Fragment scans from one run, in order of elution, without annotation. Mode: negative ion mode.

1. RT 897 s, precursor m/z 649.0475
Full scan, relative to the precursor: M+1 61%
# peak_mz	INTENSITY
50.0332	113
61.0020	182
61.0052	178
72.9609	118
272.1602	127
293.6913	118
302.1855	220
435.0251	162
649.0486	1000

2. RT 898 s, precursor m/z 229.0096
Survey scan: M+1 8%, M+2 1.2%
# peak_mz	INTENSITY
229.0094	1000

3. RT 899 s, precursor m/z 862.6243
# peak_mz	INTENSITY
97.0494	328
213.0144	1000
243.0614	362
263.7141	367
332.0340	372
345.0056	367
757.6965	525

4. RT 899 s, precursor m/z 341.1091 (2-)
# peak_mz	INTENSITY
59.0127	514
60.7993	83
66.5677	57
71.0127	426
85.4297	61
89.0233	1000
101.0232	255
113.0233	211
119.0339	449
179.0554	193
216.0134	205
225.8026	58
254.9849	114
265.4740	56
290.9853	68
300.9902	92
320.9956	116
341.1095	173

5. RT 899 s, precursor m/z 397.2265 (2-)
# peak_mz	INTENSITY
51.6818	86
60.8844	167
63.9395	77
85.4149	74
96.9591	517
106.3139	78
117.7297	74
144.9866	74
168.0546	80
172.3392	83
195.4230	74
215.2866	510
339.1986	98
377.0005	107
397.2260	1000
411.1548	81

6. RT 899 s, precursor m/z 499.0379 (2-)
# peak_mz	INTENSITY
61.0065	332
73.9754	266
80.3385	238
100.9808	197
213.0140	424
215.2617	681
215.2980	296
296.6036	223
302.2384	484
453.0303	1000

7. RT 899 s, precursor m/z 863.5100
# peak_mz	INTENSITY
61.0029	524
95.9498	298
211.7857	289
213.0149	1000
465.1312	288

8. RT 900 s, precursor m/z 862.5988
# peak_mz	INTENSITY
104.9442	287
150.8046	289
217.1877	1000
255.8018	304
772.0673	339

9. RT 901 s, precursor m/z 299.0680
# peak_mz	INTENSITY
116.9941	61
135.1696	50
187.9389	47
204.9894	60
205.0116	49
213.0144	81
228.9902	54
230.9856	59
232.9843	61
238.9932	67
253.2549	77
257.0215	1000
258.9995	81
278.9845	667
299.0677	508

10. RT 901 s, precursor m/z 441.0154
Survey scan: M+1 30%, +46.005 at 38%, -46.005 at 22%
# peak_mz	INTENSITY
83.0496	63
96.9592	164
140.8268	70
222.0235	71
275.0762	75
302.1971	94
313.2278	73
441.0164	1000

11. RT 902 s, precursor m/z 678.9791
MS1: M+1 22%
# peak_mz	INTENSITY
166.2122	41
166.9918	1000
217.2164	115
314.9854	194
678.9758	227

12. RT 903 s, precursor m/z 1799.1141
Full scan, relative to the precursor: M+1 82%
# peak_mz	INTENSITY
152.7323	403
182.1318	436
190.9385	451
302.1830	1000
337.1674	583
372.6354	435
555.8076	386
559.0955	448
665.3305	466
710.2452	707

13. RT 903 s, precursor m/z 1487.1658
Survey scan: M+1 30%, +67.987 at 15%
# peak_mz	INTENSITY
390.8205	696
416.1137	673
416.1878	595
505.8029	537
589.5316	511
703.1223	678
788.1960	556
1487.1552	1000

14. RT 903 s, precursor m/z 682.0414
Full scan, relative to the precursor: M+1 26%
# peak_mz	INTENSITY
61.0032	696
61.0063	355
77.0041	321
205.0210	389
213.0144	421
302.2407	732
448.2690	469
453.0335	1000
682.0375	577

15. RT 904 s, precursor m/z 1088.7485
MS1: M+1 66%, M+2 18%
# peak_mz	INTENSITY
135.0333	460
155.0820	1000
186.1247	990
197.1293	839
210.1175	398
256.2036	475
709.7828	621
737.5274	403
893.6078	532
1088.7389	579

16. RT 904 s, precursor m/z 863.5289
# peak_mz	INTENSITY
61.0074	1000
64.9631	391
213.0140	943
214.1249	403
379.7964	398
437.8491	397
459.9914	470

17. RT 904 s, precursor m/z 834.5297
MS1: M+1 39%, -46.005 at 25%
# peak_mz	INTENSITY
152.1859	834
283.2659	876
299.2587	866
370.0885	1000

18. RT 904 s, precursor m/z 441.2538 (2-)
# peak_mz	INTENSITY
58.0756	94
60.8325	198
62.3317	98
71.7436	101
93.5396	93
96.9592	378
128.5869	96
150.4743	120
208.4080	111
215.6337	243
215.6593	385
294.8886	92
441.2539	1000

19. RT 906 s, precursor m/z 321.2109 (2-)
# peak_mz	INTENSITY
51.0050	30
61.0068	68
79.9416	28
81.2270	29
95.4251	28
96.9592	504
97.5316	29
114.0709	34
125.1983	27
160.2899	28
252.9897	60
254.9866	89
260.9986	38
280.9842	61
300.9914	91
302.1915	52
321.2109	1000

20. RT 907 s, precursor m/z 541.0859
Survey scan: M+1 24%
# peak_mz	INTENSITY
99.0054	44
195.0231	83
213.0140	867
379.0605	48
497.0961	1000

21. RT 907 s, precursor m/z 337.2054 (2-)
# peak_mz	INTENSITY
55.0619	35
57.0880	37
59.6204	33
60.8436	55
60.8466	38
72.0389	34
77.9657	35
96.9589	313
158.1413	30
215.5727	218
266.9857	66
296.9947	46
316.9828	240
337.2056	1000

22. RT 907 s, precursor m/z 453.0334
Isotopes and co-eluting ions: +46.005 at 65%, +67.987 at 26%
# peak_mz	INTENSITY
84.9095	88
92.0823	117
104.9708	96
143.0102	296
150.9735	102
169.9280	92
213.0135	537
392.9871	153
453.0350	1000

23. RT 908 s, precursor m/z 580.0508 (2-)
# peak_mz	INTENSITY
59.1100	58
61.0077	111
68.7380	59
95.9226	57
214.9278	64
302.1913	122
330.7508	58
367.0334	80
580.0497	1000

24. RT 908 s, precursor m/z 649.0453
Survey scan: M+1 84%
# peak_mz	INTENSITY
53.0649	138
61.0077	278
110.9630	175
119.1312	150
157.1995	128
207.2076	128
302.2410	286
435.0208	248
464.2843	145
649.0487	1000

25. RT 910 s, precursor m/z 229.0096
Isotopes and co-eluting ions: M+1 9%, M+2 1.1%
# peak_mz	INTENSITY
229.0095	1000

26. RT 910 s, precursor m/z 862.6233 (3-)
# peak_mz	INTENSITY
435.0242	1000
868.8698	683
1330.3439	682

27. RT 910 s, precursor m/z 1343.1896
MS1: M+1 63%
# peak_mz	INTENSITY
123.0587	258
302.2395	1000
726.3594	319
791.8602	321
918.7749	338
1111.9091	333
1343.1906	362

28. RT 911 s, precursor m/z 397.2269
# peak_mz	INTENSITY
61.0079	173
96.9587	332
312.1713	75
356.9805	100
397.2276	1000

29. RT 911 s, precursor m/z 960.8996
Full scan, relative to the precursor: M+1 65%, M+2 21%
# peak_mz	INTENSITY
302.1922	1000
334.2922	576
415.2484	500
440.3429	613
586.7736	487
684.9587	650

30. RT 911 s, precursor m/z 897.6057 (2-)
# peak_mz	INTENSITY
179.1855	368
190.9030	388
227.2003	1000
499.4779	385
1534.4774	427

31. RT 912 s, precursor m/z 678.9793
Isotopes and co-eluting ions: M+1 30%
# peak_mz	INTENSITY
61.0009	35
61.0052	80
65.9330	36
115.0254	31
121.9852	32
140.9122	37
166.9919	1000
247.0219	40
314.9860	160
404.0606	38
678.9823	98

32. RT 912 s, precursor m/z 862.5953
# peak_mz	INTENSITY
61.0066	1000
67.9608	344
213.0151	478
622.5294	401

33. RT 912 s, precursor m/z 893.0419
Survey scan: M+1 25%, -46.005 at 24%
# peak_mz	INTENSITY
144.8628	456
182.0613	491
253.7376	495
302.2342	1000
534.2946	523
703.1712	783

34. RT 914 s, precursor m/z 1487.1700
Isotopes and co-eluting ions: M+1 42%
# peak_mz	INTENSITY
109.8028	831
210.6615	890
432.5631	908
684.8575	1000

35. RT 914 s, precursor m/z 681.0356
# peak_mz	INTENSITY
56.5422	263
60.7626	301
112.7390	344
129.8395	265
216.4741	1000
371.1255	294
681.0296	423

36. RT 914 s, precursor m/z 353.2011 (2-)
# peak_mz	INTENSITY
58.3746	25
60.6885	52
61.3011	25
96.9590	339
142.5455	24
217.9415	78
266.9852	38
312.9904	53
353.2004	1000

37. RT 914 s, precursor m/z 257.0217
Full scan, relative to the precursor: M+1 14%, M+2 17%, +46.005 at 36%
# peak_mz	INTENSITY
61.0148	215
119.8991	87
190.9922	114
213.0142	1000
216.9891	395
221.8410	108
228.9885	189
236.9964	187

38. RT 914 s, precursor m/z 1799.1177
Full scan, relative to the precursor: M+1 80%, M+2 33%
# peak_mz	INTENSITY
248.8134	732
258.1973	748
265.0924	684
271.1223	589
1712.8588	1000
1766.8021	735

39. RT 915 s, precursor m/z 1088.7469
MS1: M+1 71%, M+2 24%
# peak_mz	INTENSITY
101.0709	510
143.1180	504
155.0816	440
157.1342	341
186.1241	497
197.1289	1000
310.2173	373
569.2281	345
709.1128	648
893.6244	592
1088.7465	356

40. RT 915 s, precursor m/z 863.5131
# peak_mz	INTENSITY
61.0056	496
61.0087	689
79.9869	328
90.1146	358
94.1305	355
176.1416	312
213.0131	1000
288.3441	357
302.1841	374
314.1229	337
461.4081	377
662.8373	368
801.8861	396

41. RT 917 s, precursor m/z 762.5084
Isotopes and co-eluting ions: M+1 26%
# peak_mz	INTENSITY
61.0072	1000
90.9512	443
289.1619	510
341.0463	705

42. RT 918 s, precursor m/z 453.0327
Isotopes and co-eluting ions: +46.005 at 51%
# peak_mz	INTENSITY
112.9843	146
143.0103	143
207.1180	86
212.7574	76
213.0141	589
217.2049	306
453.0358	1000

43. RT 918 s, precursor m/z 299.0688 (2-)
# peak_mz	INTENSITY
59.0385	47
107.1358	49
148.2306	47
195.4286	55
213.0140	107
218.9289	141
232.9847	96
256.9933	85
257.0217	1000
258.9986	66
278.9850	597
299.0690	474

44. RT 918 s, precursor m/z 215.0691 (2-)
# peak_mz	INTENSITY
64.4871	169
85.5492	153
118.8835	169
125.8717	190
128.9956	272
166.9921	653
170.1172	187
180.4086	187
186.6017	184
194.9880	1000
195.0057	321
218.1081	187
218.9126	333

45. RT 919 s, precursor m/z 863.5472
# peak_mz	INTENSITY
61.0071	1000
92.9549	352
124.9420	353
213.0154	895
222.0374	369
435.0212	425

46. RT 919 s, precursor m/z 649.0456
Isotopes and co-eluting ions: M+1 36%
# peak_mz	INTENSITY
214.2039	165
216.8873	571
304.9941	157
560.7811	187
649.0463	1000

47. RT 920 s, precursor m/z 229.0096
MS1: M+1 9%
# peak_mz	INTENSITY
229.0095	1000

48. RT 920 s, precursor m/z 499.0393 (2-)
# peak_mz	INTENSITY
51.5262	157
73.4260	174
74.8530	179
75.6162	159
110.1787	177
151.2776	194
217.2244	661
235.2026	164
236.8684	193
453.0345	1000

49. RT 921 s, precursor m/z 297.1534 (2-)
# peak_mz	INTENSITY
55.6863	19
60.7488	23
143.9460	18
144.9648	20
149.8197	16
154.8264	15
155.0610	15
183.0111	83
183.1394	20
184.0192	30
188.8925	16
216.6817	63
228.9872	34
248.9968	25
256.0251	19
256.9843	68
276.9875	73
297.1533	1000

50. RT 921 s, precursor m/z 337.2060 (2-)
# peak_mz	INTENSITY
60.7484	71
96.9592	321
124.9046	33
169.2122	33
204.9885	41
208.2655	29
208.9256	30
214.8324	30
216.6718	134
266.9865	67
276.9897	58
296.9942	51
316.9799	203
318.2691	36
337.2068	1000

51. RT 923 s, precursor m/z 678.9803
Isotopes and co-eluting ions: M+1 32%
# peak_mz	INTENSITY
61.0129	68
166.9920	1000
302.2426	78
314.9866	199
354.2997	30
678.9763	211

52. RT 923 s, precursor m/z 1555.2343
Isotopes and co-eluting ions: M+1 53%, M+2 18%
# peak_mz	INTENSITY
111.8716	301
112.1947	305
168.5622	325
181.1569	322
281.6755	372
294.5637	340
302.2447	726
410.5014	342
713.4512	531
861.1049	382
1156.5132	451
1227.2480	395
1341.7197	394
1555.2144	1000

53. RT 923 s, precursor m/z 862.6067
# peak_mz	INTENSITY
76.9941	330
202.9038	325
213.0139	455
216.0156	1000
216.0408	979
741.4454	406

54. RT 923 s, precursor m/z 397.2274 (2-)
# peak_mz	INTENSITY
55.2317	70
60.7965	134
62.2374	70
64.2674	71
81.7079	66
93.4736	66
96.9590	395
110.7947	91
189.1715	80
216.0036	164
216.0292	315
222.7325	67
339.2015	117
374.0641	84
397.2269	1000

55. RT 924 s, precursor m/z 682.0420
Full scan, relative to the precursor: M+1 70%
# peak_mz	INTENSITY
61.0059	644
230.0917	287
236.9928	273
248.1879	343
302.2357	498
357.7849	266
377.9211	249
453.0339	1000
676.5665	271
682.0363	463

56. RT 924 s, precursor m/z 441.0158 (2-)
# peak_mz	INTENSITY
60.7099	120
96.9590	194
107.6111	69
108.7149	79
113.5231	86
119.1885	87
168.0998	82
217.4150	192
280.7580	81
284.3614	94
327.1133	78
400.9835	85
441.0180	1000

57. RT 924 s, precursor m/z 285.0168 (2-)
# peak_mz	INTENSITY
59.0126	120
60.7071	206
65.6704	144
82.7323	142
94.2542	125
133.0550	135
135.4130	133
137.4695	129
158.4146	127
178.9917	243
198.8355	123
213.0121	142
216.9892	399
217.4141	424
244.9840	398
257.0221	1000
264.9907	549
267.4962	120

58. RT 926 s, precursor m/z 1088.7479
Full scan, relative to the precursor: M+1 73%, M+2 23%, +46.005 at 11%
# peak_mz	INTENSITY
101.0712	330
143.1182	372
155.0820	589
197.1295	1000
225.1589	260
250.7430	252
252.9582	275
319.8862	267
443.1089	238
709.8093	373
1088.7432	401

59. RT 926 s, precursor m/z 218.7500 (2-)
# peak_mz	INTENSITY
50.7769	214
53.3051	187
61.0074	481
64.5919	191
80.6533	222
94.8182	235
130.9926	194
132.9895	600
146.6184	224
167.7838	202
170.9873	528
178.9920	759
190.9906	330
192.7032	223
198.9814	1000
198.9990	941

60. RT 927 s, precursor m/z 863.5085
# peak_mz	INTENSITY
61.9500	260
74.9119	264
87.9068	263
142.1223	280
150.1036	271
213.0136	592
217.9328	1000
234.9181	271
290.9044	280
523.5578	300
688.6974	303

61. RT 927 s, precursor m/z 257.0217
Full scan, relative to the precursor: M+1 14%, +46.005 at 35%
# peak_mz	INTENSITY
61.0051	152
61.0081	255
92.9944	167
140.9949	146
213.0144	1000
216.9891	388
217.0098	119
228.9863	118
236.9965	144
257.0254	909

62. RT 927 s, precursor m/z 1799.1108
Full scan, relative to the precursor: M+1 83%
# peak_mz	INTENSITY
131.3299	556
134.8286	610
142.3595	512
146.7669	707
158.9248	1000
232.6114	658
235.2179	563
465.9309	597
490.4326	615
712.8839	873
713.0096	787
1524.0898	928

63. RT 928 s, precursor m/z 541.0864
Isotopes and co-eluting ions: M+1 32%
# peak_mz	INTENSITY
61.0086	61
61.0116	67
78.1075	44
195.0238	87
207.2015	44
213.0141	759
219.9503	41
455.7317	43
477.1849	50
495.1425	48
497.0960	1000

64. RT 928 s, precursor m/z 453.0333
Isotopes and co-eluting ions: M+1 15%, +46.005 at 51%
# peak_mz	INTENSITY
61.0077	279
92.9949	103
112.9845	197
138.8837	93
143.0107	236
162.0366	99
213.0134	591
221.2443	103
236.8794	99
273.7336	116
279.1087	106
411.7392	104
453.0363	1000

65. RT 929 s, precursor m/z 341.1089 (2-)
# peak_mz	INTENSITY
59.0126	492
60.7510	169
71.0124	272
71.2833	88
89.0232	1000
96.1204	97
101.0230	322
106.2209	90
113.0229	252
119.0339	336
179.0563	152
216.6060	261
216.6316	225
216.9893	143
280.9851	137
290.9832	110
300.9911	256
320.9959	140

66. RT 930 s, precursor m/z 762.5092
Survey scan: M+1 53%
# peak_mz	INTENSITY
57.2523	445
61.0028	1000
72.9735	441
127.6363	516
471.3539	467

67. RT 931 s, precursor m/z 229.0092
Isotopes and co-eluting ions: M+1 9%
# peak_mz	INTENSITY
229.0091	1000

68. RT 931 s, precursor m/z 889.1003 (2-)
# peak_mz	INTENSITY
227.2016	1000
302.1859	334
417.9800	162
430.2005	216
539.2966	222
712.7471	204
746.6026	198
1738.2710	204

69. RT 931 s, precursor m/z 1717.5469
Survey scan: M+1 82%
# peak_mz	INTENSITY
130.0099	671
182.1271	652
235.4265	824
311.3880	862
376.9405	1000
408.4386	706
684.6746	778

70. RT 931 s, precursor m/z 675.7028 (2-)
# peak_mz	INTENSITY
61.0033	1000
61.5379	410
61.6360	395
100.6609	409
121.8455	401
173.6748	475
255.1576	429
431.0587	495
623.8340	463
671.6258	462
675.7023	897

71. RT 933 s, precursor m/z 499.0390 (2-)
# peak_mz	INTENSITY
50.9350	164
53.2392	179
61.0059	431
78.1005	180
81.9319	182
103.5184	177
258.6955	191
302.1888	211
438.9938	211
453.0342	1000
517.2487	219

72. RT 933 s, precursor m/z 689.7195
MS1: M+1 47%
# peak_mz	INTENSITY
186.8100	211
199.9179	202
217.1997	1000

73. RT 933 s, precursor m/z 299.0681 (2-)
# peak_mz	INTENSITY
58.4826	41
59.1617	40
59.6570	48
60.7188	83
63.1315	48
66.7855	52
71.8441	44
125.8252	47
185.2922	49
213.0140	58
217.1953	203
228.9864	51
232.9847	114
238.9924	79
253.2542	92
257.0214	1000
278.9851	589
299.0680	460

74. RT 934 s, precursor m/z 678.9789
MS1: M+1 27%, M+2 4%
# peak_mz	INTENSITY
61.0120	65
61.0152	34
66.9363	31
134.8275	36
165.0095	28
166.9918	1000
190.0132	38
277.0409	31
302.1426	28
314.9881	177
678.9761	80

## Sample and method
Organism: Mus musculus
Instrument: Thermo Q Exactive HF-X Orbitrap
Material: liver
Method: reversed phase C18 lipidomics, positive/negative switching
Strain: C57BL/6J
Genotype: wild type
Extract: water/methanol/MTBE liquid-liquid partition
Sample: experimental factor(s): p53 +/+
Title: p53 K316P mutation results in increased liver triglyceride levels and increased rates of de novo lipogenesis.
